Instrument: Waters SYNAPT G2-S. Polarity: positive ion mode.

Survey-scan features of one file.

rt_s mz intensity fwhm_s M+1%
1336 225.652 9.0e2 26 -
1336 642.514 8.8e2 26 -
1336 351.229 8.6e2 42 -
1336 376.735 8.4e2 31 -
1336 449.262 7.0e2 7 -
1336 315.738 6.1e2 9 -
1337 274.682 1.0e3 38 -
1337 607.060 6.5e2 40 -
1337 450.407 6.4e2 26 -
1337 283.201 6.0e2 7 -
1338 504.322 8.9e2 26 -
1338 368.724 7.5e2 22 -
1338 377.321 7.0e2 11 -
1338 407.333 6.9e2 10 -
1338 367.368 6.8e2 25 -
1338 377.247 6.3e2 11 -
1338 342.229 6.0e2 21 -
1340 372.102 1.1e3 39 -
1340 534.997 8.9e2 8 -
1340 353.242 7.7e2 32 -
1340 161.060 7.4e2 6 -
1340 329.237 7.2e2 7 -
1340 209.012 7.0e2 11 -
1340 643.517 6.7e2 11 -
1340 348.325 6.1e2 17 -
1340 151.097 5.7e2 29 -
1341 302.193 8.2e2 19 -
1341 711.071 7.9e2 18 -
1341 499.298 6.8e2 22 -
1341 308.219 6.4e2 29 -
1341 403.234 5.9e2 14 -
1341 330.253 1.2e3 34 -
1341 368.223 1.1e3 37 -
1341 936.568 1.0e3 22 -
1341 335.306 1.0e3 35 -
1341 310.209 9.4e2 33 -
1341 394.351 7.9e2 11 -
1341 305.303 7.9e2 32 -
1341 276.267 7.7e2 28 -
1341 634.348 7.1e2 29 -
1341 516.289 6.7e2 19 -
1341 255.690 5.9e2 59 -
1343 325.158 1.0e3 30 -
1343 922.672 8.2e2 6 -
1343 651.313 6.4e2 38 -
1343 304.724 6.0e2 21 -
1343 1025.619 5.9e2 25 -
1343 375.337 5.9e2 51 -
1345 421.236 1.1e3 48 -
1345 445.120 1.0e3 23 -
1345 452.392 9.2e2 27 -
1345 279.280 5.7e2 9 -
1347 391.340 1.3e3 13 -
1347 410.264 1.2e3 63 -
1347 326.216 1.2e3 40 -
1347 449.252 1.2e3 26 -
1347 464.310 9.9e2 31 -
1347 381.346 9.2e2 53 -
1347 327.234 8.9e2 41 -
1347 332.295 6.0e2 21 -
1347 338.737 5.6e2 18 -
1350 301.677 1.3e3 30 27
1350 332.217 9.6e2 34 -
1350 444.255 9.0e2 20 -
1350 275.182 7.0e2 13 -
1350 461.274 6.1e2 53 -
1350 365.728 5.9e2 35 -
1350 307.715 5.9e2 27 -
1350 372.348 5.7e2 46 -
1352 504.427 1.1e3 31 -
1352 343.726 9.5e2 7 48
1352 363.252 7.8e2 48 -
1353 399.395 6.7e2 61 -
1353 360.195 6.1e2 41 -
1355 308.232 1.3e3 40 -
1355 281.653 6.1e2 19 -
1357 380.337 1.3e3 35 -
1357 650.313 1.0e3 44 -
1357 371.232 7.5e2 40 -
1357 467.748 7.3e2 18 -
1357 316.732 6.7e2 37 -
1357 981.599 6.4e2 27 -
1357 283.202 6.0e2 29 -
1357 727.317 5.9e2 25 -
1357 580.351 5.8e2 31 -
1358 354.357 7.0e2 21 -
1358 340.047 6.0e2 25 -
1359 560.327 1.2e3 26 -
1359 398.378 1.1e3 26 -
1359 270.279 7.6e2 5 -
1359 292.142 7.0e2 9 -
1359 365.729 6.8e2 10 -
1359 380.232 5.9e2 9 -
1360 275.258 8.2e2 25 -
1360 445.300 8.0e2 10 -
1360 327.229 7.4e2 5 -
1360 266.139 6.4e2 89 -
1360 497.423 5.8e2 9 -
1360 718.344 1.0e3 17 -
1360 297.715 7.2e2 39 -
